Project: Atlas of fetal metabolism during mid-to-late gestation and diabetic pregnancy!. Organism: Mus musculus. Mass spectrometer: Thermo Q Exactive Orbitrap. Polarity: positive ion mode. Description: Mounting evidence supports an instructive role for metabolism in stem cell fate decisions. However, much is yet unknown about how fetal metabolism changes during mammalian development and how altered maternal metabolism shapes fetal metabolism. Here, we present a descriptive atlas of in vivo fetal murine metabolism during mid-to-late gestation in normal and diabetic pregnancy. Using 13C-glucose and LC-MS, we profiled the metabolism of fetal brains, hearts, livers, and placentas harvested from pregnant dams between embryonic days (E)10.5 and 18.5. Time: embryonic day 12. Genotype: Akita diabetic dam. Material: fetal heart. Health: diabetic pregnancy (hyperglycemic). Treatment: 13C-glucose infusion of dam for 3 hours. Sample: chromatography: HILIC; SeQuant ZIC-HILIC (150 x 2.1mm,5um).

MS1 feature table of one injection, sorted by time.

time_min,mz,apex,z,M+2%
16.26,864.710,2.9e4,-,-
16.26,598.786,2.6e4,-,-
16.26,390.802,2.2e4,-,-
16.26,614.760,2.0e4,1,-
16.26,556.769,1.7e4,-,-
16.26,948.690,1.6e4,-,-
16.26,232.040,1.6e4,-,-
16.26,514.803,1.6e4,-,-
16.26,711.768,1.4e4,-,-
16.32,138.920,3.2e5,-,-
16.32,260.858,3.1e5,-,-
16.32,178.874,3.1e5,-,-
16.32,344.840,2.7e5,-,-
16.32,322.832,1.9e5,-,-
16.32,96.928,1.8e5,-,-
16.32,322.858,1.8e5,-,-
16.32,366.822,1.7e5,-,-
16.32,428.822,1.5e5,-,-
16.32,298.814,1.5e5,-,-
16.32,284.838,1.2e5,-,-
16.32,218.866,1.0e5,-,-
16.32,590.779,9.0e4,-,-
16.32,360.814,8.8e4,-,-
16.32,444.796,8.8e4,-,-
16.32,406.841,7.9e4,-,-
16.32,79.990,7.1e4,-,-
16.32,612.761,7.0e4,-,-
16.32,262.856,6.5e4,-,-
16.32,276.832,6.3e4,-,-
16.32,382.796,6.2e4,-,-
16.32,346.838,5.8e4,-,-
16.32,308.882,5.4e4,-,-
16.32,696.743,5.1e4,1,28
16.32,338.806,5.0e4,-,-
16.32,140.918,4.7e4,-,-
16.32,324.830,4.4e4,-,-
16.32,238.876,4.3e4,-,-
16.32,324.856,4.2e4,-,-
16.32,300.812,4.1e4,-,-
16.32,428.797,4.0e4,-,-
16.32,528.779,3.9e4,-,-
16.32,506.797,3.7e4,-,-
16.32,338.832,3.7e4,-,-
16.32,368.820,3.5e4,-,-
16.32,712.717,3.3e4,-,-
16.32,430.820,3.3e4,-,-
16.32,404.778,3.2e4,-,-
16.32,144.939,3.2e4,-,-
16.32,634.743,2.9e4,-,-
16.32,422.815,2.9e4,-,-
16.32,232.842,2.9e4,-,-
16.32,674.761,2.9e4,-,-
16.32,592.777,2.7e4,-,-
16.32,466.778,2.6e4,-,-
16.32,78.964,2.5e4,-,-
16.32,180.872,2.5e4,-,-
16.32,718.725,2.5e4,-,-
16.32,550.761,2.5e4,-,-
16.32,488.761,2.4e4,-,-
16.32,758.743,2.4e4,-,-
16.32,362.812,2.3e4,-,-
16.32,446.794,2.0e4,-,-
16.32,278.830,2.0e4,-,-
16.32,510.743,1.9e4,-,-
16.32,300.850,1.8e4,-,-
16.32,774.716,1.7e4,-,-
16.32,746.717,1.6e4,-,-
16.32,688.755,1.6e4,-,-
16.32,818.681,1.6e4,-,-
16.32,662.735,1.5e4,-,-
16.32,699.746,1.4e4,-,-
16.32,200.863,1.3e4,-,-
16.32,762.689,1.2e4,-,-
16.37,224.913,9.4e4,-,-
16.37,160.878,5.6e4,-,-
16.37,606.753,3.6e4,-,-
16.37,796.700,3.1e4,-,-
16.37,628.735,3.0e4,-,-
16.37,160.956,2.5e4,-,-
16.37,277.095,2.2e4,-,-
16.37,460.770,2.0e4,-,-
16.37,130.952,1.9e4,-,-
16.37,650.716,1.6e4,-,-
16.37,421.174,1.5e4,-,-
16.37,635.774,1.4e4,-,-
16.37,738.734,1.4e4,-,-
16.37,902.663,1.3e4,-,-
16.37,226.911,1.3e4,-,-
16.37,727.742,1.2e4,-,-
16.43,152.972,9.6e4,-,-
16.43,802.708,2.0e4,-,-
16.43,167.945,1.8e4,-,-
16.43,111.979,1.8e4,-,-
16.43,170.944,1.3e4,-,-
16.43,127.953,1.3e4,-,-
16.49,112.980,2.3e5,-,-
16.49,89.069,5.1e4,-,-
16.49,243.981,3.1e4,-,-
16.49,198.923,1.9e4,-,-
16.54,192.965,3.6e4,-,-
